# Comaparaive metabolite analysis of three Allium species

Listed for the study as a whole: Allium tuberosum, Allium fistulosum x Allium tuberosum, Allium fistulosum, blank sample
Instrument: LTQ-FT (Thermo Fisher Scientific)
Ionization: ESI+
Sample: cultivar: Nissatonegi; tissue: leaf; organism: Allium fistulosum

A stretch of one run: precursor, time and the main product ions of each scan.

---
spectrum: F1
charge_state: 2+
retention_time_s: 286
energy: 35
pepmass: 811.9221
mz_array: [308.2527, 665.7717, 666.5432, 680.2360, 681.0341, 722.8336, 723.5446, 728.5018, 736.7382, 737.4540, 788.5486, 789.4816, 793.4085, 794.1677, 802.1862, 995.4943, 1065.5625, 1066.4919, 1067.5637, 1164.5331, 1165.5392, 1166.5773, 1222.5742]
intensity_array: [3, 3, 20, 48, 26, 12, 9, 5, 100, 63, 26, 5, 4, 12, 10, 4, 5, 7, 3, 10, 17, 10, 9]

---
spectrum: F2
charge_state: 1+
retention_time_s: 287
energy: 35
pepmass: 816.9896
mz_array: [242.0567, 244.0853, 343.9431, 346.0017, 348.0042, 437.9832, 439.0955, 439.9860, 441.0161, 441.9985, 443.0852, 457.4938, 532.0918, 533.1835, 534.0217, 535.0473, 535.9928, 619.1911, 621.1136, 722.8949]
intensity_array: [8, 5, 8, 16, 7, 27, 14, 100, 21, 46, 4, 6, 4, 3, 15, 3, 6, 5, 3, 3]

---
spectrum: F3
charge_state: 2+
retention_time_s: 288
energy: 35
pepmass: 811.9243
mz_array: [666.4088, 680.2640, 681.0125, 723.0055, 727.8988, 728.5620, 736.7853, 737.5087, 788.5121, 793.7534, 794.5164, 801.8973, 802.5153, 995.4214, 1065.5005, 1066.4900, 1164.5474, 1165.5818, 1166.5002, 1222.5842]
intensity_array: [20, 50, 21, 18, 4, 4, 100, 39, 26, 8, 4, 4, 6, 4, 5, 7, 8, 19, 7, 9]

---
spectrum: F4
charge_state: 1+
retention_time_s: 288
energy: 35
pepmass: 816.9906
mz_array: [242.1385, 244.0531, 343.8798, 345.9576, 347.1275, 348.0403, 437.9112, 438.9848, 439.9542, 440.9822, 441.9482, 443.0724, 457.4540, 459.4260, 531.9910, 533.9941, 534.9255, 535.9876, 619.0707, 620.0844, 621.0656]
intensity_array: [8, 3, 9, 17, 3, 5, 30, 14, 100, 20, 46, 3, 6, 3, 4, 12, 4, 7, 6, 3, 3]

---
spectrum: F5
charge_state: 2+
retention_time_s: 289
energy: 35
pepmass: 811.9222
mz_array: [666.3028, 679.8559, 680.5322, 681.5016, 722.7962, 723.5341, 728.0149, 736.3576, 737.0380, 737.9869, 788.5241, 793.1343, 793.8124, 802.0966, 995.4636, 1065.5619, 1066.4905, 1164.5200, 1165.5325, 1166.5222, 1222.5684, 1223.6592]
intensity_array: [14, 8, 43, 5, 9, 5, 4, 13, 100, 10, 20, 3, 6, 8, 3, 4, 6, 7, 17, 6, 7, 3]

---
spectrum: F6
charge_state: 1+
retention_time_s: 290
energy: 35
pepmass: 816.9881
mz_array: [242.0167, 243.9701, 343.9467, 345.0763, 346.0232, 348.0702, 437.9016, 438.9301, 439.9724, 440.9658, 441.9850, 457.3593, 534.0327, 535.0071, 536.0286, 619.0917, 722.8284]
intensity_array: [8, 5, 9, 4, 15, 6, 25, 14, 100, 20, 42, 5, 16, 4, 5, 6, 3]

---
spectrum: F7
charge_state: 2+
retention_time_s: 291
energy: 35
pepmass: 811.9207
mz_array: [665.7492, 666.5128, 680.2238, 680.8447, 681.4865, 723.0428, 728.6301, 736.7933, 737.5273, 738.5373, 788.5289, 789.5742, 793.6844, 802.2206, 994.5071, 995.4602, 1065.4484, 1066.4866, 1164.8153, 1165.5978, 1166.5991, 1221.6868, 1222.5414]
intensity_array: [3, 17, 50, 18, 6, 15, 3, 100, 42, 3, 28, 4, 12, 11, 3, 5, 5, 7, 10, 18, 7, 3, 9]

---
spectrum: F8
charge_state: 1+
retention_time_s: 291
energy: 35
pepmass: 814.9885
mz_array: [242.0879, 341.8825, 343.9959, 346.0062, 437.9938, 439.1030, 440.0092, 441.0981, 455.0035, 455.6873, 457.7247, 531.9775, 533.1671, 533.9763, 617.0623, 619.0515, 720.8291]
intensity_array: [6, 5, 17, 14, 74, 18, 100, 7, 3, 5, 4, 9, 6, 16, 6, 7, 5]

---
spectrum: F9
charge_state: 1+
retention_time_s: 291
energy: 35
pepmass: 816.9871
mz_array: [242.0898, 343.9662, 344.9602, 345.9070, 347.9896, 437.9636, 439.0162, 439.9524, 441.0299, 441.9760, 456.8538, 457.6618, 458.7602, 531.9680, 534.0585, 534.9666, 535.9883, 619.0927, 620.1994]
intensity_array: [6, 8, 3, 16, 6, 28, 12, 100, 21, 49, 3, 7, 3, 4, 10, 4, 7, 5, 3]

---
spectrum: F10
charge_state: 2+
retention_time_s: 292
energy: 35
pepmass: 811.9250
mz_array: [666.2446, 680.4243, 681.4306, 722.8353, 723.6516, 728.2087, 736.9487, 738.0180, 788.3547, 789.0942, 793.6357, 802.1320, 995.4810, 1066.5327, 1164.5542, 1165.5227, 1166.5028, 1222.6685]
intensity_array: [9, 43, 4, 9, 4, 6, 100, 10, 14, 6, 8, 8, 3, 6, 6, 14, 5, 5]

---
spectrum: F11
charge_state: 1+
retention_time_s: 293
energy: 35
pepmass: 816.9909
mz_array: [242.1421, 243.9357, 344.0007, 344.9869, 346.0107, 347.0522, 348.0363, 437.9503, 439.0013, 440.0312, 441.1094, 441.9752, 442.9713, 456.7103, 531.9800, 533.9699, 535.0732, 535.9450, 619.0582, 621.0794]
intensity_array: [9, 7, 7, 3, 15, 4, 8, 30, 11, 100, 26, 45, 3, 3, 5, 13, 5, 9, 8, 4]

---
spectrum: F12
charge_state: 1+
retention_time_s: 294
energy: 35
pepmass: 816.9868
mz_array: [242.1233, 244.0962, 344.1609, 345.3258, 346.0653, 347.0964, 347.9789, 437.9880, 439.0909, 440.0074, 441.0264, 441.9623, 459.1085, 533.8743, 535.0389, 535.9384, 619.1433, 621.0269, 722.6578]
intensity_array: [7, 5, 7, 3, 14, 3, 7, 32, 20, 100, 19, 43, 4, 17, 3, 7, 5, 3, 4]

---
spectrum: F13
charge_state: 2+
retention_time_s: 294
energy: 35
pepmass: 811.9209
mz_array: [666.1950, 667.0355, 680.4124, 681.5258, 722.8358, 723.6531, 728.3241, 736.8368, 737.5671, 788.3349, 789.0553, 793.6761, 794.6098, 802.3253, 995.4796, 1065.5333, 1066.4916, 1164.7561, 1165.5532, 1166.5103, 1222.5699]
intensity_array: [12, 6, 61, 4, 11, 8, 3, 100, 34, 10, 12, 14, 5, 9, 4, 3, 8, 8, 13, 7, 8]

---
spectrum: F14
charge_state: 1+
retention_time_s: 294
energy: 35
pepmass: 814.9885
mz_array: [242.0717, 244.1400, 343.8937, 345.9283, 437.9057, 438.9365, 439.8902, 441.0229, 455.2297, 456.1500, 457.4861, 531.9631, 533.0787, 533.9958, 617.1732, 619.1389, 720.9211]
intensity_array: [9, 4, 16, 15, 72, 18, 100, 5, 4, 4, 5, 9, 3, 15, 5, 8, 3]

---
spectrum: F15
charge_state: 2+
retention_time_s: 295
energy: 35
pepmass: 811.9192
mz_array: [666.3849, 667.1075, 680.2621, 681.0350, 722.8680, 723.6619, 727.9974, 736.5840, 737.2304, 788.4130, 789.0991, 794.0479, 802.1296, 995.5358, 1065.5044, 1066.4969, 1164.5117, 1165.5286, 1166.6122, 1222.5896, 1223.6683]
intensity_array: [8, 4, 43, 18, 13, 3, 4, 34, 100, 18, 8, 10, 9, 4, 4, 7, 9, 16, 6, 8, 3]

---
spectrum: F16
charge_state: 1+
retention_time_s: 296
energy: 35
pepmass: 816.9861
mz_array: [242.0657, 244.0807, 259.9369, 344.1161, 345.8634, 347.1440, 348.0924, 437.9203, 439.1313, 440.0361, 441.0073, 441.9902, 442.9551, 457.2989, 532.0081, 532.9885, 533.9780, 535.9422, 619.1334, 621.0701]
intensity_array: [8, 3, 3, 9, 21, 3, 7, 32, 15, 100, 23, 51, 3, 8, 4, 3, 12, 6, 5, 4]

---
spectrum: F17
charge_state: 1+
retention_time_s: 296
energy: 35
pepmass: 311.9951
mz_array: [176.9904, 203.9884, 206.0445, 209.1177, 210.1532, 211.1235, 245.1133, 246.0533, 247.0802, 248.0226, 249.0754, 269.1919, 269.9443, 283.2476, 284.0411]
intensity_array: [6, 22, 9, 3, 7, 7, 3, 61, 18, 27, 5, 5, 51, 18, 100]

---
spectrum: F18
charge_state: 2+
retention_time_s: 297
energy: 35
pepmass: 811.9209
mz_array: [666.4306, 680.2139, 681.0104, 722.9263, 723.8151, 727.8510, 728.6035, 736.7891, 737.5573, 788.5494, 789.5692, 793.3062, 794.0368, 802.3220, 995.4351, 1065.5192, 1066.5371, 1067.6628, 1164.5469, 1165.5469, 1166.5511, 1221.8190, 1222.6055]
intensity_array: [19, 43, 26, 13, 3, 4, 3, 100, 44, 24, 4, 4, 11, 9, 3, 4, 7, 3, 6, 19, 6, 4, 6]

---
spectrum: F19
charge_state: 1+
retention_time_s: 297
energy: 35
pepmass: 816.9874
mz_array: [242.0421, 344.0029, 345.9619, 348.0198, 438.0075, 439.1130, 439.9739, 440.9995, 441.9752, 532.0107, 533.2193, 534.0333, 535.0632, 536.0190, 618.9742]
intensity_array: [6, 5, 19, 6, 28, 12, 100, 18, 46, 4, 4, 12, 3, 6, 6]

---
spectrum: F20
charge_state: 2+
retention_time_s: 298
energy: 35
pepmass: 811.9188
mz_array: [666.4545, 667.0839, 680.2687, 681.0432, 722.8433, 723.6292, 728.1512, 736.9700, 738.0392, 788.5575, 793.2797, 794.0027, 802.2133, 995.4888, 1065.5310, 1066.5020, 1164.5018, 1165.5229, 1166.5002, 1222.5217]
intensity_array: [5, 4, 35, 13, 11, 5, 4, 100, 7, 17, 4, 6, 7, 3, 4, 5, 6, 14, 4, 6]

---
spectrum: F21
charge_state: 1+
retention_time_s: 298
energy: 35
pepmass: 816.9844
mz_array: [242.0767, 344.0052, 346.0801, 347.9510, 438.0208, 439.0634, 439.9619, 441.0585, 441.9326, 442.9194, 456.8076, 459.7275, 531.9694, 532.9642, 533.9478, 534.9606, 535.8779, 618.9571, 621.1563]
intensity_array: [6, 8, 17, 5, 30, 18, 100, 28, 41, 4, 3, 3, 4, 3, 15, 6, 5, 6, 4]

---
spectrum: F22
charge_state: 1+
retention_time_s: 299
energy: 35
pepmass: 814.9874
mz_array: [242.0845, 244.2512, 344.0140, 345.9728, 437.9523, 439.1149, 439.9650, 441.0269, 531.9968, 533.9598, 617.1165, 619.1843]
intensity_array: [8, 4, 17, 16, 77, 19, 100, 7, 10, 14, 5, 8]

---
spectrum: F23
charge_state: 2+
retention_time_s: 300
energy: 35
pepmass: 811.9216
mz_array: [666.1841, 666.9368, 680.4123, 681.4362, 722.8431, 723.6159, 728.2213, 737.0081, 738.0661, 788.5312, 789.4839, 793.6679, 794.4485, 802.2225, 1065.5312, 1066.4897, 1164.5491, 1165.5402, 1166.6057, 1221.5540, 1222.5635]
intensity_array: [9, 4, 51, 6, 8, 4, 5, 100, 9, 20, 5, 7, 4, 9, 4, 7, 6, 15, 5, 3, 8]

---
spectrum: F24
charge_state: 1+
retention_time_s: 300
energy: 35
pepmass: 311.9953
mz_array: [177.0503, 179.1139, 204.0598, 205.9883, 210.0447, 211.0939, 246.0286, 247.1001, 248.0622, 249.1322, 268.9649, 270.0121, 283.1489, 283.9855]
intensity_array: [5, 3, 22, 10, 5, 6, 61, 15, 31, 5, 3, 52, 15, 100]

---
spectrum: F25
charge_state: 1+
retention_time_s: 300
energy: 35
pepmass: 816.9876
mz_array: [242.0817, 244.0773, 344.0791, 346.0275, 347.0330, 348.0010, 437.9649, 439.0053, 439.9686, 441.0406, 441.9264, 457.5474, 458.5372, 531.8173, 534.0368, 535.0117, 535.9572, 618.8505, 621.1657, 722.9542]
intensity_array: [5, 8, 7, 15, 3, 4, 25, 11, 100, 22, 41, 8, 3, 6, 13, 5, 6, 5, 4, 4]

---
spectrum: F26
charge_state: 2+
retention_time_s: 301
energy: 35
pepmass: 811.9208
mz_array: [666.2720, 666.9720, 680.2831, 681.0699, 722.8018, 723.6176, 736.9693, 738.0399, 788.5123, 793.7745, 802.1990, 995.3769, 1065.5676, 1066.5249, 1164.4742, 1165.5276, 1166.5845, 1222.6088]
intensity_array: [10, 4, 34, 16, 10, 4, 100, 6, 20, 6, 7, 3, 5, 5, 5, 15, 6, 6]

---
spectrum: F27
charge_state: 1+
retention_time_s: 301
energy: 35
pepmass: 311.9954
mz_array: [176.9733, 203.9777, 206.0511, 210.1826, 211.0765, 241.8961, 245.9856, 246.9853, 248.0968, 249.1299, 269.3224, 269.9244, 283.9636]
intensity_array: [4, 18, 9, 5, 5, 3, 52, 12, 29, 4, 5, 42, 100]

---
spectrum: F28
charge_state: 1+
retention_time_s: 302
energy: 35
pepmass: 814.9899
mz_array: [242.0715, 341.9488, 343.9521, 345.2203, 346.0125, 437.9630, 439.1162, 439.9620, 441.0059, 455.4783, 532.0156, 533.9429, 617.1637, 619.1887, 721.0712]
intensity_array: [11, 4, 13, 4, 15, 72, 22, 100, 5, 7, 9, 15, 4, 5, 3]

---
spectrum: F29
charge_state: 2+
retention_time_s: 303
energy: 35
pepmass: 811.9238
mz_array: [666.2317, 666.9458, 679.8297, 680.5696, 681.4983, 722.8130, 723.5144, 727.9743, 736.8242, 737.5033, 788.3509, 788.9800, 793.6287, 794.4977, 802.2272, 994.3790, 995.3589, 1065.4358, 1066.4674, 1164.6013, 1165.5500, 1166.5173, 1222.6268, 1223.5552]
intensity_array: [12, 5, 9, 53, 6, 11, 7, 5, 100, 44, 16, 12, 12, 4, 8, 3, 4, 4, 8, 6, 17, 9, 8, 4]

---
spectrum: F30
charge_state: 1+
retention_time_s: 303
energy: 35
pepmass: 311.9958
mz_array: [177.0482, 182.1382, 203.9327, 205.9758, 208.1934, 209.1576, 210.0633, 211.1142, 246.0394, 246.9923, 248.0044, 249.0999, 269.8840, 283.1304, 284.0149]
intensity_array: [6, 3, 20, 12, 3, 4, 6, 7, 61, 11, 31, 5, 54, 9, 100]

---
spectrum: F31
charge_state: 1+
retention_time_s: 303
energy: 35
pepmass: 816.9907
mz_array: [242.0798, 244.0087, 344.0324, 345.9978, 347.0093, 348.0837, 438.0200, 439.0713, 439.9766, 440.9824, 441.9493, 443.0042, 456.3098, 459.3407, 531.9247, 533.9061, 534.9961, 535.9169, 619.0677, 621.0379, 722.8307]
intensity_array: [7, 5, 8, 16, 3, 5, 25, 17, 100, 21, 47, 5, 4, 5, 4, 15, 3, 8, 5, 4, 4]

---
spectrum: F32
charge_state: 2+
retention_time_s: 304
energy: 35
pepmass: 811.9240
mz_array: [666.2136, 667.0646, 680.2869, 681.0187, 722.8295, 723.7020, 728.2217, 736.9465, 738.0749, 788.5446, 793.1921, 794.0406, 802.1778, 995.5604, 1065.4574, 1066.4401, 1164.5654, 1165.5594, 1166.6174, 1222.5923]
intensity_array: [9, 4, 34, 13, 11, 4, 5, 100, 8, 17, 4, 6, 7, 3, 3, 6, 6, 14, 4, 6]

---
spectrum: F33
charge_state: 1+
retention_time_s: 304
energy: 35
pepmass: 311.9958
mz_array: [176.9832, 203.9947, 206.0628, 209.0824, 210.0462, 211.0715, 245.1366, 246.0993, 247.0682, 248.0559, 249.1158, 269.1869, 269.9453, 283.0116, 284.0764]
intensity_array: [6, 19, 9, 4, 6, 5, 4, 59, 18, 33, 4, 7, 53, 16, 100]

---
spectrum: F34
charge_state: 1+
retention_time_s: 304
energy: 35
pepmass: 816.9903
mz_array: [242.1345, 244.0549, 343.8767, 345.9028, 348.0610, 437.9324, 438.9365, 439.9299, 440.9918, 441.9727, 442.9178, 457.5198, 531.9760, 533.9518, 534.9435, 535.9606, 618.9929, 621.1367]
intensity_array: [8, 6, 6, 17, 6, 29, 11, 100, 17, 50, 3, 6, 4, 15, 3, 5, 6, 4]

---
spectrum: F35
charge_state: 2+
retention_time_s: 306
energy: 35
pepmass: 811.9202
mz_array: [665.7738, 666.5516, 680.3043, 681.0560, 723.0413, 728.3773, 736.8376, 737.6123, 788.3477, 788.9589, 793.5844, 794.4813, 801.8397, 802.4921, 995.4717, 1065.4988, 1066.4777, 1164.5452, 1165.5359, 1166.5225, 1221.6396, 1222.5717, 1223.5728]
intensity_array: [3, 15, 53, 14, 19, 7, 100, 39, 15, 8, 10, 3, 3, 7, 4, 4, 7, 9, 18, 6, 4, 8, 4]

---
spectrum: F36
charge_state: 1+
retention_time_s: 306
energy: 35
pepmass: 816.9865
mz_array: [242.0203, 244.1131, 343.9091, 345.9763, 348.0001, 437.9455, 439.0544, 439.9761, 440.9767, 442.0669, 457.5286, 533.9699, 534.9063, 535.9249, 619.1130, 723.0191]
intensity_array: [5, 5, 7, 18, 8, 27, 16, 100, 24, 50, 8, 13, 4, 7, 5, 4]

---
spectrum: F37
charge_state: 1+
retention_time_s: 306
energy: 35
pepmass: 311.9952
mz_array: [177.0105, 204.0009, 205.9513, 209.0952, 210.0785, 211.1202, 246.0562, 247.0084, 248.0246, 249.1087, 269.3067, 269.9910, 283.2544, 284.0414]
intensity_array: [6, 19, 8, 3, 6, 5, 64, 11, 30, 5, 6, 46, 12, 100]

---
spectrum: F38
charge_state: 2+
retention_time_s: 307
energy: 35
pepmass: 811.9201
mz_array: [665.9290, 666.5917, 680.2479, 681.0643, 723.0069, 728.2248, 736.8188, 737.5060, 788.5236, 793.2846, 794.1075, 801.8563, 802.5220, 995.4655, 1065.4222, 1066.4883, 1164.6765, 1165.5465, 1166.5186, 1222.6274, 1223.7003]
intensity_array: [4, 12, 47, 19, 15, 5, 100, 46, 26, 4, 7, 5, 8, 3, 5, 7, 10, 16, 9, 9, 3]

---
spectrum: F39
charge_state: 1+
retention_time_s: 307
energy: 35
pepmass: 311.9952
mz_array: [177.0056, 203.8926, 206.0556, 209.0054, 210.0632, 211.1645, 246.0031, 247.0024, 248.0356, 249.1291, 269.0435, 269.9684, 283.1419, 284.0738]
intensity_array: [6, 21, 8, 3, 4, 6, 58, 14, 29, 4, 3, 48, 8, 100]

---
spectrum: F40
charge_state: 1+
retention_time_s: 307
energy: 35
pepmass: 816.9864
mz_array: [242.0502, 244.1902, 343.9598, 345.9415, 348.0454, 437.9865, 439.1205, 439.9639, 441.0626, 441.9811, 443.0683, 457.7530, 531.9893, 533.1067, 533.9791, 535.0358, 535.9971, 619.1569, 621.1319]
intensity_array: [8, 5, 9, 21, 7, 27, 18, 100, 21, 52, 4, 5, 4, 3, 15, 5, 6, 6, 3]

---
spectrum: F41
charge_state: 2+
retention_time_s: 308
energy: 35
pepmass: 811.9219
mz_array: [666.2111, 667.0410, 680.2966, 681.1020, 722.8599, 723.6224, 728.0854, 736.8457, 737.6013, 788.3582, 789.0684, 793.6307, 801.8615, 802.5636, 995.4712, 1065.5497, 1066.5710, 1164.7095, 1165.6219, 1166.5953, 1221.7051, 1222.6388]
intensity_array: [12, 4, 47, 14, 13, 4, 4, 100, 30, 15, 8, 9, 4, 6, 4, 3, 8, 9, 16, 5, 3, 7]

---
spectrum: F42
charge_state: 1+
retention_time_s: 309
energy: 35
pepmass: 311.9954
mz_array: [176.8584, 179.0722, 203.9514, 205.0237, 206.0018, 209.0287, 210.1179, 211.1485, 245.1085, 246.1087, 247.0996, 248.0822, 249.1035, 269.1111, 270.0310, 283.0980, 283.9835]
intensity_array: [7, 3, 23, 4, 9, 3, 6, 7, 6, 62, 21, 33, 4, 9, 49, 24, 100]

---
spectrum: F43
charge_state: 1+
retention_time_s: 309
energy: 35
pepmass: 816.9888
mz_array: [242.1369, 244.0845, 341.9659, 343.9491, 345.9065, 348.0449, 437.9382, 439.1453, 439.9622, 440.9879, 441.9719, 457.5383, 532.0161, 533.8365, 534.9109, 535.9139, 619.0084, 722.8948]
intensity_array: [7, 5, 3, 8, 16, 6, 29, 16, 100, 19, 52, 8, 4, 16, 5, 5, 8, 3]

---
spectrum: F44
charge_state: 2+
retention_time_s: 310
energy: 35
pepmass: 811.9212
mz_array: [666.2236, 667.0248, 680.2897, 681.1215, 722.8607, 723.5317, 728.1170, 736.8553, 737.5815, 788.3554, 789.1765, 793.7419, 794.5411, 802.2513, 994.4841, 1065.5391, 1066.5200, 1164.5532, 1165.5427, 1166.5725, 1221.7029, 1222.5970]
intensity_array: [12, 5, 49, 16, 11, 4, 6, 100, 34, 14, 7, 9, 3, 8, 3, 4, 6, 7, 17, 6, 3, 8]

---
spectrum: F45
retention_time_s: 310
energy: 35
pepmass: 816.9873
mz_array: [242.0010, 243.9372, 344.0352, 346.0497, 347.0208, 347.9171, 437.9004, 439.1324, 439.9423, 441.0308, 442.0030, 457.5416, 459.5443, 531.9952, 533.9453, 534.9516, 535.9245, 619.0870]
intensity_array: [8, 7, 12, 19, 3, 7, 30, 22, 100, 25, 51, 8, 4, 5, 16, 6, 7, 8]

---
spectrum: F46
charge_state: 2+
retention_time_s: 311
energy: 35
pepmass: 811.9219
mz_array: [666.2082, 666.9279, 680.0054, 680.6797, 722.7873, 723.5566, 728.1244, 736.8101, 737.6292, 788.3772, 789.0817, 793.3265, 794.1002, 802.3173, 995.4975, 1065.4060, 1066.5215, 1164.5377, 1165.5663, 1166.5836, 1221.7820, 1222.6299, 1223.6523]
intensity_array: [11, 4, 20, 52, 11, 7, 5, 100, 47, 11, 11, 7, 5, 10, 4, 4, 6, 9, 18, 6, 4, 6, 4]

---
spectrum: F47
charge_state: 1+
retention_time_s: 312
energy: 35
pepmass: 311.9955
mz_array: [177.0404, 203.9871, 205.9968, 210.0529, 211.0735, 242.0168, 245.1729, 246.0605, 247.0723, 248.0708, 249.1404, 268.9373, 269.9680, 283.0070, 283.9746]
intensity_array: [6, 19, 8, 5, 6, 3, 5, 56, 14, 30, 5, 3, 48, 11, 100]

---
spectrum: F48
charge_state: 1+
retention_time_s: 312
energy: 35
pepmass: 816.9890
mz_array: [242.0584, 244.1057, 344.0219, 345.9297, 347.8903, 437.9456, 439.1232, 439.9346, 440.9459, 441.9319, 457.4963, 531.9832, 533.2830, 533.9633, 534.9087, 535.9174, 618.3708, 619.1940]
intensity_array: [8, 5, 6, 17, 8, 34, 17, 100, 22, 47, 6, 3, 5, 14, 5, 8, 3, 6]

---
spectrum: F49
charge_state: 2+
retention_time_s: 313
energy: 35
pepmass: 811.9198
mz_array: [666.1674, 666.8890, 679.9905, 680.6167, 681.3648, 722.7863, 723.4866, 728.2219, 736.9883, 738.0156, 788.3238, 789.0215, 793.6750, 802.1951, 1065.4757, 1066.4910, 1164.6464, 1165.5889, 1166.5718, 1222.6377]
intensity_array: [9, 4, 13, 35, 5, 8, 4, 4, 100, 11, 14, 7, 6, 8, 4, 7, 6, 12, 5, 6]

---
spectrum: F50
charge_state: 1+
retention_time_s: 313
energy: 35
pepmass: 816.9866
mz_array: [242.0985, 244.0543, 343.9886, 346.0883, 347.2232, 347.9327, 438.0089, 438.9234, 439.9894, 441.0059, 441.9956, 443.0187, 457.3581, 459.4647, 534.0305, 535.0294, 536.0081, 619.0645, 621.1573]
intensity_array: [8, 5, 9, 13, 4, 6, 30, 12, 100, 16, 43, 3, 10, 4, 11, 5, 6, 5, 5]

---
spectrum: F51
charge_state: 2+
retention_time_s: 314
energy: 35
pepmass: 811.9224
mz_array: [308.2233, 665.9418, 666.5832, 680.2335, 681.0031, 723.0139, 727.6976, 728.5497, 736.7983, 737.5151, 738.4979, 788.5716, 789.6514, 793.6859, 802.1874, 995.6028, 1065.4370, 1066.5095, 1067.5249, 1164.5142, 1165.5209, 1166.4885, 1221.6375, 1222.6006, 1223.5653]
intensity_array: [3, 4, 10, 49, 20, 18, 4, 5, 100, 47, 3, 27, 3, 11, 10, 3, 4, 9, 3, 8, 17, 9, 4, 8, 4]
